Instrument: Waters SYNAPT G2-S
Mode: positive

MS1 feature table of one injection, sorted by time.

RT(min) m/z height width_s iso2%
21.81 820.582 4.4e2 6 -
21.81 781.513 4.3e2 4 -
21.82 810.521 7.2e2 4 -
21.82 642.483 4.0e2 13 -
21.82 848.471 3.8e2 5 -
21.82 878.602 3.7e2 6 -
21.84 806.569 3.7e2 13 -
21.86 892.506 3.6e2 6 -
21.86 790.553 5.8e2 4 -
21.86 1024.574 4.9e2 4 -
21.86 864.589 4.1e2 8 -
21.86 746.523 7.3e2 7 -
21.86 898.567 4.8e2 4 -
21.87 908.611 3.5e2 3 -
21.88 758.183 6.3e2 10 -
21.88 1040.572 4.2e2 5 -
21.88 646.370 4.1e2 7 -
21.89 734.416 7.2e2 14 -
21.89 953.530 5.5e2 10 -
21.89 908.634 4.0e2 3 -
21.90 937.527 5.0e2 8 -
21.91 672.492 7.0e2 8 -
21.91 730.535 6.8e2 3 -
21.91 717.516 5.4e2 7 -
21.91 994.668 4.4e2 7 -
21.91 854.545 4.2e2 2 -
21.91 600.431 4.1e2 3 -
21.91 937.649 3.7e2 3 -
21.92 854.537 4.7e2 9 -
21.92 909.517 3.8e2 3 -
21.93 759.181 3.8e2 6 -
21.93 407.319 6.9e2 2 -
21.93 730.527 6.7e2 6 -
21.93 747.526 4.5e2 6 -
21.93 864.605 4.2e2 11 -
21.93 646.365 3.9e2 6 -
21.93 936.637 7.4e2 9 -
21.93 1022.710 6.9e2 11 -
21.93 791.550 3.7e2 2 -
21.94 690.392 5.5e2 11 -
21.94 950.663 5.3e2 3 -
21.94 962.681 5.1e2 7 -
21.94 685.168 6.6e2 9 -
21.94 1068.599 5.5e2 4 -
21.94 893.506 5.4e2 3 -
21.94 1025.570 5.3e2 3 -
21.94 864.585 4.0e2 4 -
21.95 139.996 5.0e2 8 -
21.95 980.654 4.6e2 3 -
21.95 501.034 4.4e2 3 -
21.95 601.343 4.2e2 13 -
21.98 240.258 4.9e2 4 -
21.98 760.181 4.2e2 3 -
21.98 824.533 5.2e2 2 -
21.98 980.555 4.3e2 2 -
21.99 214.239 5.4e2 3 -
21.99 868.560 4.2e2 2 -
21.99 251.034 5.4e2 3 -
21.99 820.581 4.4e2 2 -
21.99 848.466 4.2e2 8 -
21.99 832.197 3.7e2 9 -
22.00 994.674 6.3e2 5 -
22.00 497.031 4.6e2 7 -
22.00 964.669 4.1e2 3 -
22.00 893.491 3.8e2 3 -
22.00 953.539 3.8e2 5 -
22.00 556.312 3.6e2 5 -
22.00 950.640 6.7e2 1 -
22.01 424.343 3.7e2 5 -
22.01 980.659 3.7e2 6 -
22.01 806.563 3.7e2 2 -
22.01 849.600 6.8e2 2 -
22.01 822.458 3.8e2 4 -
22.02 776.547 3.8e2 8 -
22.02 936.648 4.0e2 3 -
22.02 908.608 4.0e2 4 -
22.08 824.532 5.8e2 5 -
22.08 672.494 5.3e2 3 -
22.08 1084.599 5.2e2 6 -
22.08 864.576 5.0e2 3 -
22.08 878.595 4.5e2 9 -
22.08 964.659 3.7e2 1 -
22.09 736.490 4.6e2 6 -
22.09 822.465 4.2e2 1 -
22.09 994.683 4.8e2 6 -
22.09 258.267 3.9e2 6 -
22.09 702.506 5.2e2 2 -
22.10 864.589 6.8e2 1 -
22.10 835.576 4.3e2 5 -
22.10 501.030 5.4e2 10 -
22.11 950.664 5.4e2 1 -
22.11 761.551 4.9e2 2 -
22.11 446.031 5.7e2 6 -
22.11 514.507 5.5e2 9 -
22.11 892.502 5.3e2 3 -
22.12 497.036 6.3e2 2 -
22.12 644.461 5.0e2 16 -
22.12 780.517 5.1e2 3 -
22.12 997.557 4.8e2 8 -
22.12 645.372 4.3e2 1 -
22.12 1022.703 4.1e2 5 -
22.12 228.090 3.6e2 2 -
22.12 937.523 4.9e2 4 -
22.12 936.513 4.9e2 3 -
22.12 848.472 4.2e2 8 -
22.13 1040.577 5.4e2 10 -
22.13 864.582 5.1e2 3 -
22.14 468.369 5.9e2 2 -
22.14 377.311 4.0e2 2 -
22.15 953.542 4.1e2 7 -
22.15 824.532 3.9e2 5 -
22.15 1041.585 4.3e2 2 -
22.15 908.624 4.0e2 11 -
22.16 821.454 6.9e2 3 -
22.16 791.551 5.4e2 1 -
22.16 692.464 4.6e2 6 -
22.16 514.506 4.0e2 5 -
22.16 713.032 4.0e2 2 -
22.16 717.513 3.8e2 5 -
22.16 849.580 3.6e2 2 -
22.16 689.390 7.3e2 2 -
22.16 820.557 6.5e2 9 -
22.16 686.500 4.0e2 2 -
22.17 407.315 5.2e2 2 -
22.17 1068.593 4.4e2 5 -
22.17 892.498 6.7e2 6 -
22.17 1040.569 3.8e2 1 -
22.17 780.505 7.1e2 1 -
22.17 820.573 7.1e2 10 -
22.17 776.540 7.0e2 6 -
22.17 758.183 6.9e2 10 -
22.17 981.549 5.1e2 2 -
22.17 936.625 3.8e2 4 -
22.18 821.566 3.7e2 6 -
22.19 936.508 4.4e2 3 -
22.19 777.442 7.0e2 3 -
22.19 733.515 3.7e2 3 -
22.21 514.510 4.9e2 8 -
22.21 821.575 3.6e2 3 -
22.21 822.462 3.9e2 4 -
22.21 584.442 3.6e2 2 -
22.23 446.033 6.0e2 3 -
22.23 497.034 5.5e2 4 -
22.23 996.546 4.7e2 3 -
22.23 717.519 3.8e2 8 -
22.23 501.029 5.2e2 11 -
22.23 994.679 4.3e2 6 -
22.24 951.654 4.4e2 3 -
22.24 240.259 4.1e2 2 -
22.25 732.507 6.1e2 4 -
22.25 703.502 5.6e2 6 -
22.25 778.441 5.4e2 4 -
22.25 499.029 4.7e2 5 -
22.25 864.600 3.9e2 3 -
22.25 876.621 3.6e2 4 -
22.25 1024.568 6.8e2 2 -
22.25 893.502 4.1e2 4 -
22.26 747.528 5.2e2 10 -
22.26 446.030 4.5e2 3 -
22.26 849.581 6.9e2 1 -
22.26 448.028 3.6e2 5 -
22.26 659.480 5.2e2 7 -
22.26 747.522 5.1e2 5 -
22.26 952.537 5.0e2 5 -
22.26 864.611 4.5e2 3 -
22.27 909.515 5.7e2 6 -
22.27 950.643 5.1e2 4 -
22.27 1022.706 4.4e2 6 -
22.27 866.489 3.9e2 10 -
22.30 892.500 4.8e2 5 -
22.30 780.510 3.9e2 8 -
22.31 805.559 4.7e2 6 -
22.32 732.510 5.3e2 2 -
22.32 556.419 4.5e2 4 -
22.32 776.552 4.3e2 5 -
22.32 732.519 4.7e2 6 -
22.32 1080.744 4.3e2 2 -
22.32 778.443 4.3e2 4 -
22.33 964.662 5.1e2 1 51
22.33 835.577 3.8e2 1 -
22.33 702.507 6.9e2 4 -
22.33 907.631 6.1e2 2 -
22.33 820.586 6.0e2 5 -
22.33 824.535 3.9e2 5 -
22.33 672.496 3.8e2 2 -
22.33 876.616 6.0e2 6 -
22.33 821.454 5.3e2 2 -
22.33 953.536 4.7e2 5 -
22.33 920.633 4.6e2 11 -
22.34 600.438 7.0e2 8 -
22.34 460.454 4.3e2 2 -
22.36 922.623 4.1e2 10 -
22.36 863.618 3.8e2 4 -
22.36 448.028 3.6e2 3 -
22.37 805.566 6.4e2 5 -
22.39 906.635 6.3e2 2 -
22.39 776.558 5.9e2 9 -
22.40 499.032 5.7e2 9 -
22.40 732.508 4.7e2 1 -
22.41 907.626 5.8e2 4 -
